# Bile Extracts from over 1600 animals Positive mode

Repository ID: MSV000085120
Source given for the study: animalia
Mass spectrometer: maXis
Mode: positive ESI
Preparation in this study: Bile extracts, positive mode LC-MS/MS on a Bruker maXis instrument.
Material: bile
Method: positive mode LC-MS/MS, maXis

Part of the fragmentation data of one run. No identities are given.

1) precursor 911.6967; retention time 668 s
m=293.212;h=20 m=629.416;h=10 m=772.571;h=10 m=841.683;h=43 m=842.610;h=18 m=842.686;h=26 m=843.701;h=100 m=844.704;h=62 m=845.711;h=16 m=909.708;h=10

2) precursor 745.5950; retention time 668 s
m=195.106;h=13 m=223.133;h=9 m=433.288;h=8 m=462.326;h=10 m=467.388;h=10 m=489.356;h=19 m=490.328;h=8 m=551.506;h=8 m=743.559;h=49 m=745.594;h=100

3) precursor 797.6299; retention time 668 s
m=127.124;h=6 m=158.974;h=6 m=195.099;h=18 m=223.135;h=12 m=265.249;h=6 m=515.372;h=23 m=516.369;h=6 m=597.498;h=10 m=604.539;h=7 m=797.635;h=100

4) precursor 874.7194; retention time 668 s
m=293.203;h=12 m=294.210;h=10 m=323.217;h=17 m=617.476;h=20 m=870.598;h=11 m=870.724;h=95 m=871.717;h=100 m=872.704;h=37 m=872.737;h=33 m=874.719;h=49

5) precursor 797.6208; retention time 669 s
m=195.067;h=8 m=195.102;h=15 m=197.082;h=7 m=493.389;h=7 m=515.297;h=6 m=515.370;h=15 m=543.378;h=8 m=729.603;h=8 m=731.595;h=6 m=797.620;h=100

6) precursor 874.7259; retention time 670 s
m=293.210;h=13 m=323.220;h=28 m=617.476;h=21 m=870.601;h=16 m=870.646;h=25 m=870.729;h=100 m=871.725;h=97 m=872.679;h=22 m=872.731;h=36 m=874.724;h=44

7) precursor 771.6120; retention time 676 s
m=195.102;h=16 m=226.952;h=7 m=489.297;h=6 m=489.353;h=19 m=490.363;h=4 m=493.400;h=4 m=515.376;h=12 m=577.515;h=6 m=599.505;h=5 m=771.609;h=100

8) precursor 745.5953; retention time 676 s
m=109.108;h=6 m=195.101;h=18 m=467.361;h=11 m=489.356;h=37 m=490.325;h=6 m=490.358;h=13 m=551.498;h=9 m=743.556;h=17 m=744.048;h=8 m=745.602;h=100

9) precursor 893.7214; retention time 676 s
m=291.196;h=17 m=319.228;h=18 m=321.243;h=7 m=611.454;h=15 m=612.453;h=6 m=613.484;h=11 m=639.491;h=9 m=889.726;h=8 m=890.759;h=6 m=893.727;h=100

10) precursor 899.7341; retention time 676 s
m=293.203;h=10 m=323.220;h=24 m=353.261;h=15 m=613.467;h=11 m=895.740;h=72 m=896.566;h=9 m=896.739;h=69 m=897.630;h=14 m=897.746;h=51 m=899.736;h=100

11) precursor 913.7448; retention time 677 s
m=335.219;h=15 m=339.247;h=15 m=841.704;h=22 m=842.703;h=27 m=843.597;h=18 m=843.710;h=60 m=844.716;h=59 m=845.709;h=19 m=911.741;h=69 m=913.748;h=100

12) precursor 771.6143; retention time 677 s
m=195.102;h=25 m=226.952;h=9 m=467.363;h=11 m=489.359;h=18 m=490.354;h=5 m=515.373;h=9 m=516.376;h=5 m=577.517;h=8 m=599.503;h=7 m=771.612;h=100

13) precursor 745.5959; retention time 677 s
m=195.103;h=18 m=467.382;h=7 m=489.352;h=30 m=490.364;h=7 m=551.508;h=8 m=552.505;h=7 m=573.482;h=10 m=743.530;h=13 m=743.569;h=12 m=745.591;h=100

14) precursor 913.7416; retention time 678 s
m=281.142;h=17 m=337.231;h=23 m=349.236;h=13 m=671.519;h=15 m=841.688;h=13 m=842.686;h=24 m=843.699;h=72 m=844.711;h=34 m=911.735;h=58 m=913.749;h=100

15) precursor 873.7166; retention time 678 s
m=293.208;h=15 m=587.466;h=12 m=613.465;h=8 m=614.482;h=9 m=869.614;h=14 m=869.722;h=59 m=870.570;h=11 m=870.727;h=100 m=871.722;h=50 m=873.717;h=44

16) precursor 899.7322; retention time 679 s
m=323.222;h=24 m=353.259;h=13 m=614.466;h=11 m=617.481;h=15 m=643.489;h=13 m=647.508;h=12 m=895.737;h=37 m=896.739;h=67 m=897.731;h=43 m=899.726;h=100

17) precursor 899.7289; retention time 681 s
m=321.244;h=13 m=323.215;h=26 m=351.254;h=14 m=613.479;h=13 m=614.475;h=13 m=617.476;h=19 m=895.728;h=78 m=896.727;h=74 m=897.729;h=44 m=899.724;h=100

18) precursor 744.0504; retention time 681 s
m=195.107;h=68 m=213.072;h=24 m=231.198;h=28 m=336.923;h=23 m=467.376;h=25 m=489.354;h=48 m=573.400;h=35 m=573.497;h=24 m=741.278;h=25 m=744.047;h=100

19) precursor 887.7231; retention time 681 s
m=309.207;h=10 m=339.242;h=13 m=629.480;h=10 m=631.451;h=11 m=701.539;h=9 m=715.585;h=12 m=884.663;h=10 m=884.714;h=25 m=885.713;h=65 m=887.728;h=100

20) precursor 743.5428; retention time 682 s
m=158.982;h=16 m=195.099;h=44 m=270.977;h=26 m=293.249;h=16 m=573.455;h=24 m=743.547;h=100

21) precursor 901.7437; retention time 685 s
m=323.218;h=20 m=325.241;h=11 m=351.258;h=14 m=353.261;h=13 m=549.491;h=11 m=643.493;h=12 m=897.743;h=17 m=898.703;h=15 m=899.728;h=66 m=901.745;h=100

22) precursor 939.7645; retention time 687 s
m=319.230;h=14 m=867.721;h=17 m=868.701;h=17 m=869.598;h=17 m=869.725;h=100 m=870.630;h=15 m=870.715;h=45 m=871.712;h=22 m=937.748;h=26 m=939.768;h=70

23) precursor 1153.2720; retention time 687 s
m=226.927;h=11 m=226.960;h=20 m=355.058;h=14 m=356.065;h=9 m=371.098;h=13 m=431.058;h=10 m=881.735;h=8 m=1151.141;h=26 m=1151.193;h=33 m=1151.293;h=100

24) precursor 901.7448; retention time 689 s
m=323.218;h=7 m=325.225;h=6 m=351.246;h=7 m=353.266;h=9 m=643.490;h=6 m=645.510;h=17 m=647.512;h=10 m=898.724;h=8 m=899.732;h=60 m=901.740;h=100

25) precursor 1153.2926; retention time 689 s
m=226.951;h=29 m=299.058;h=14 m=355.074;h=25 m=356.076;h=19 m=357.061;h=21 m=373.101;h=22 m=429.074;h=13 m=431.011;h=10 m=1151.291;h=91 m=1153.291;h=100

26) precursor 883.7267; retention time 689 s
m=270.979;h=58 m=319.220;h=40 m=335.219;h=57 m=599.421;h=42 m=601.481;h=48 m=613.488;h=42 m=631.494;h=63 m=701.568;h=38 m=771.606;h=83 m=881.701;h=100

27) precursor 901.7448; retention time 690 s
m=323.220;h=11 m=325.232;h=9 m=353.258;h=19 m=645.498;h=9 m=646.511;h=8 m=897.689;h=12 m=897.735;h=12 m=898.746;h=8 m=899.738;h=33 m=901.753;h=100

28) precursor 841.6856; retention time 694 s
m=226.954;h=13 m=291.195;h=22 m=319.223;h=13 m=551.507;h=7 m=585.439;h=26 m=586.441;h=5 m=587.463;h=11 m=771.562;h=8 m=771.604;h=7 m=841.686;h=100

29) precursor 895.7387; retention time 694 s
m=291.148;h=10 m=291.194;h=10 m=319.200;h=9 m=319.231;h=21 m=320.234;h=8 m=321.238;h=14 m=611.438;h=12 m=613.470;h=10 m=893.722;h=81 m=895.730;h=100

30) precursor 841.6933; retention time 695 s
m=226.954;h=9 m=291.191;h=31 m=293.205;h=10 m=319.223;h=27 m=585.451;h=29 m=587.453;h=11 m=588.472;h=6 m=613.492;h=7 m=839.688;h=8 m=841.688;h=100

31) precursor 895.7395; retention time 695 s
m=291.190;h=21 m=317.212;h=8 m=319.227;h=19 m=321.217;h=8 m=611.461;h=16 m=641.479;h=10 m=645.496;h=9 m=829.688;h=12 m=893.721;h=100 m=895.739;h=96

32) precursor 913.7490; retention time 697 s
m=671.530;h=20 m=797.633;h=24 m=811.642;h=18 m=825.650;h=27 m=826.667;h=18 m=843.670;h=14 m=844.696;h=16 m=895.728;h=17 m=911.718;h=24 m=913.752;h=100

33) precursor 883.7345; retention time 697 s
m=181.051;h=10 m=321.241;h=8 m=337.242;h=13 m=563.492;h=9 m=629.473;h=14 m=631.501;h=11 m=645.494;h=8 m=687.564;h=9 m=881.712;h=30 m=883.743;h=100

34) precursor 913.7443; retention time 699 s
m=671.512;h=17 m=672.532;h=16 m=797.623;h=28 m=798.634;h=18 m=811.648;h=24 m=812.641;h=15 m=825.650;h=18 m=895.735;h=22 m=911.729;h=26 m=913.740;h=100

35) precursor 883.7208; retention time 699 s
m=135.006;h=10 m=319.220;h=13 m=335.220;h=12 m=449.225;h=10 m=551.507;h=10 m=645.515;h=10 m=785.577;h=10 m=881.652;h=16 m=881.732;h=26 m=883.728;h=100

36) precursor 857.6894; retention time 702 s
m=319.220;h=36 m=321.244;h=31 m=473.344;h=16 m=601.463;h=21 m=741.536;h=21 m=755.556;h=16 m=769.595;h=22 m=841.687;h=14 m=855.567;h=21 m=855.698;h=100

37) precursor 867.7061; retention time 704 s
m=291.188;h=8 m=293.189;h=5 m=319.222;h=14 m=321.243;h=8 m=585.444;h=9 m=611.440;h=6 m=611.470;h=8 m=613.476;h=14 m=615.491;h=5 m=867.710;h=100

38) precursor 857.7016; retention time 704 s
m=319.226;h=16 m=321.234;h=20 m=601.452;h=17 m=601.491;h=17 m=727.548;h=15 m=741.562;h=27 m=755.597;h=17 m=770.613;h=20 m=855.620;h=25 m=855.700;h=100

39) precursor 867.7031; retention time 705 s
m=291.169;h=6 m=291.199;h=13 m=292.199;h=5 m=293.207;h=10 m=319.229;h=14 m=321.232;h=6 m=585.431;h=7 m=611.463;h=13 m=613.485;h=14 m=867.708;h=100

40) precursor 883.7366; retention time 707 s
m=319.223;h=10 m=321.241;h=13 m=601.472;h=9 m=627.508;h=11 m=631.489;h=8 m=771.614;h=13 m=781.589;h=9 m=869.749;h=10 m=881.727;h=31 m=883.738;h=100

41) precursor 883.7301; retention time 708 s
m=319.229;h=14 m=321.243;h=18 m=627.499;h=10 m=757.611;h=9 m=771.611;h=21 m=795.613;h=9 m=815.680;h=10 m=881.604;h=9 m=881.728;h=50 m=883.726;h=100

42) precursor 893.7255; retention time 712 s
m=291.203;h=8 m=317.206;h=37 m=611.460;h=16 m=612.492;h=8 m=613.401;h=6 m=637.475;h=7 m=639.478;h=6 m=759.598;h=8 m=829.659;h=7 m=893.722;h=100

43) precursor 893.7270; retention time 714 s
m=226.959;h=5 m=291.197;h=6 m=293.211;h=6 m=317.211;h=15 m=319.235;h=5 m=611.429;h=5 m=611.467;h=8 m=612.465;h=7 m=637.487;h=12 m=893.723;h=100

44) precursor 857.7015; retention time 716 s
m=291.192;h=12 m=307.225;h=14 m=319.228;h=20 m=321.240;h=19 m=573.448;h=12 m=601.470;h=20 m=769.583;h=12 m=855.541;h=13 m=855.702;h=100 m=857.710;h=97

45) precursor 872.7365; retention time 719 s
m=226.951;h=20 m=293.211;h=16 m=321.238;h=19 m=588.448;h=17 m=613.464;h=14 m=868.711;h=39 m=869.545;h=13 m=869.632;h=37 m=869.710;h=100 m=870.720;h=70

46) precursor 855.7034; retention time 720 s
m=158.969;h=7 m=226.954;h=11 m=293.206;h=14 m=319.228;h=12 m=321.243;h=10 m=571.472;h=6 m=599.464;h=11 m=755.575;h=6 m=839.656;h=6 m=855.703;h=100

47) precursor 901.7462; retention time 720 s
m=226.955;h=9 m=349.227;h=18 m=353.262;h=15 m=362.923;h=8 m=643.519;h=11 m=645.494;h=11 m=897.740;h=12 m=898.735;h=12 m=899.725;h=73 m=901.743;h=100

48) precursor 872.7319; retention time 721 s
m=226.952;h=30 m=293.211;h=31 m=323.201;h=14 m=612.473;h=18 m=614.478;h=15 m=615.480;h=17 m=868.704;h=40 m=869.715;h=100 m=870.717;h=95 m=872.742;h=35

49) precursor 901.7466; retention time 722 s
m=226.950;h=16 m=323.222;h=8 m=325.227;h=10 m=349.234;h=16 m=643.487;h=13 m=897.730;h=10 m=898.765;h=10 m=899.607;h=11 m=899.729;h=77 m=901.747;h=100

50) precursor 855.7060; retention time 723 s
m=226.954;h=31 m=305.203;h=11 m=307.211;h=8 m=307.232;h=10 m=319.220;h=10 m=321.240;h=10 m=599.466;h=12 m=601.471;h=11 m=627.486;h=9 m=855.702;h=100

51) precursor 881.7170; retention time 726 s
m=200.943;h=11 m=226.953;h=28 m=270.972;h=9 m=305.207;h=20 m=319.219;h=23 m=321.238;h=10 m=599.453;h=10 m=599.495;h=10 m=627.513;h=12 m=881.716;h=100

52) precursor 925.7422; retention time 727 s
m=158.968;h=9 m=226.954;h=27 m=243.946;h=10 m=349.232;h=26 m=350.240;h=7 m=362.920;h=6 m=430.921;h=8 m=447.879;h=7 m=669.510;h=6 m=925.748;h=100

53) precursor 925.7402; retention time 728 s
m=226.955;h=46 m=243.942;h=19 m=286.994;h=7 m=311.929;h=9 m=349.232;h=35 m=362.918;h=11 m=379.924;h=7 m=420.892;h=8 m=643.489;h=9 m=925.745;h=100

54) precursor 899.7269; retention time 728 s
m=200.958;h=15 m=226.923;h=15 m=226.952;h=83 m=349.236;h=20 m=560.252;h=27 m=643.481;h=24 m=896.702;h=20 m=896.739;h=20 m=897.729;h=28 m=899.733;h=100

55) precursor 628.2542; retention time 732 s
m=158.967;h=2 m=226.951;h=5 m=289.908;h=2 m=558.238;h=3 m=560.263;h=100 m=561.262;h=24 m=562.255;h=13 m=563.258;h=3

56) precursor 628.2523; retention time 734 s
m=158.966;h=11 m=216.926;h=11 m=218.924;h=6 m=226.954;h=41 m=352.900;h=3 m=362.926;h=3 m=560.260;h=100 m=561.263;h=27 m=562.266;h=8

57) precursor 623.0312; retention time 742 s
m=331.951;h=18 m=393.967;h=23 m=413.974;h=17 m=415.972;h=16 m=455.989;h=20 m=475.994;h=17 m=477.988;h=47 m=540.008;h=100 m=558.016;h=37 m=623.035;h=89

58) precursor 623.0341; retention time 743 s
m=331.951;h=13 m=393.971;h=28 m=413.978;h=20 m=455.985;h=20 m=475.994;h=25 m=477.993;h=44 m=540.008;h=100 m=541.015;h=14 m=558.014;h=30 m=623.032;h=100

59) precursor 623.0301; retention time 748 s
m=331.954;h=13 m=393.967;h=22 m=413.975;h=19 m=455.987;h=17 m=475.996;h=16 m=477.987;h=36 m=540.007;h=100 m=541.008;h=13 m=558.011;h=30 m=623.031;h=97

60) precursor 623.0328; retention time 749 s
m=331.955;h=18 m=393.973;h=29 m=413.975;h=14 m=415.970;h=15 m=455.984;h=22 m=475.995;h=22 m=477.986;h=43 m=540.006;h=96 m=558.016;h=38 m=623.031;h=100

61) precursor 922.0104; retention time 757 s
m=299.129;h=10 m=300.129;h=4 m=301.144;h=100 m=302.085;h=9 m=302.145;h=13 m=622.038;h=5 m=644.016;h=9 m=729.953;h=6 m=773.414;h=4 m=922.004;h=23

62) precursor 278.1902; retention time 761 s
m=117.066;h=13 m=121.042;h=12 m=140.927;h=7 m=146.972;h=7 m=149.029;h=100 m=150.029;h=16 m=191.089;h=9 m=193.094;h=9 m=218.113;h=16 m=233.131;h=12

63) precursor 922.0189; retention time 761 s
m=298.145;h=4 m=299.123;h=7 m=301.139;h=100 m=302.149;h=21 m=303.157;h=4 m=643.994;h=14 m=739.665;h=4 m=748.541;h=5 m=918.807;h=6 m=922.013;h=40

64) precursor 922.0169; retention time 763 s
m=299.079;h=4 m=299.126;h=12 m=301.096;h=18 m=301.144;h=100 m=302.145;h=16 m=342.148;h=5 m=456.773;h=4 m=559.965;h=5 m=644.007;h=10 m=922.017;h=40

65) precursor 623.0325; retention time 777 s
m=393.971;h=23 m=413.980;h=16 m=415.974;h=13 m=455.988;h=20 m=475.995;h=24 m=477.991;h=39 m=540.004;h=100 m=541.005;h=12 m=558.016;h=33 m=623.031;h=93

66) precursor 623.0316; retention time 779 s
m=331.952;h=12 m=393.969;h=23 m=413.978;h=16 m=415.974;h=17 m=455.986;h=22 m=475.992;h=23 m=477.989;h=40 m=540.006;h=100 m=558.018;h=37 m=623.031;h=100

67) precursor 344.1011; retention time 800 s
m=152.065;h=9 m=153.073;h=14 m=215.027;h=9 m=229.079;h=8 m=233.037;h=34 m=251.050;h=8 m=325.992;h=6 m=327.018;h=7 m=327.079;h=100 m=328.079;h=25

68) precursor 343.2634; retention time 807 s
m=152.068;h=24 m=153.073;h=23 m=169.068;h=5 m=175.022;h=5 m=216.037;h=5 m=229.109;h=8 m=233.037;h=36 m=251.050;h=16 m=327.083;h=100 m=328.083;h=24

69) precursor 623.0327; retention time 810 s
m=331.955;h=15 m=393.972;h=28 m=413.972;h=15 m=415.972;h=15 m=455.987;h=19 m=475.993;h=28 m=477.989;h=40 m=540.006;h=100 m=558.015;h=34 m=623.032;h=95

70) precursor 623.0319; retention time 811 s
m=393.971;h=28 m=413.975;h=15 m=415.971;h=13 m=455.990;h=21 m=475.995;h=24 m=477.987;h=43 m=540.006;h=100 m=541.009;h=15 m=558.017;h=37 m=623.033;h=98

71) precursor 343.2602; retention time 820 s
m=153.074;h=14 m=171.084;h=5 m=175.023;h=8 m=233.038;h=24 m=251.008;h=6 m=251.048;h=18 m=327.000;h=9 m=327.078;h=100 m=328.024;h=5 m=328.077;h=18

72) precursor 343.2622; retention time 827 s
m=152.059;h=10 m=153.073;h=17 m=175.013;h=6 m=216.027;h=6 m=228.099;h=10 m=229.106;h=10 m=233.043;h=28 m=251.050;h=12 m=327.080;h=100 m=328.074;h=15

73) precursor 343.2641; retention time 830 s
m=152.070;h=16 m=153.076;h=11 m=154.079;h=6 m=233.034;h=24 m=234.041;h=7 m=251.048;h=20 m=327.012;h=7 m=327.079;h=100 m=328.031;h=7 m=328.082;h=28
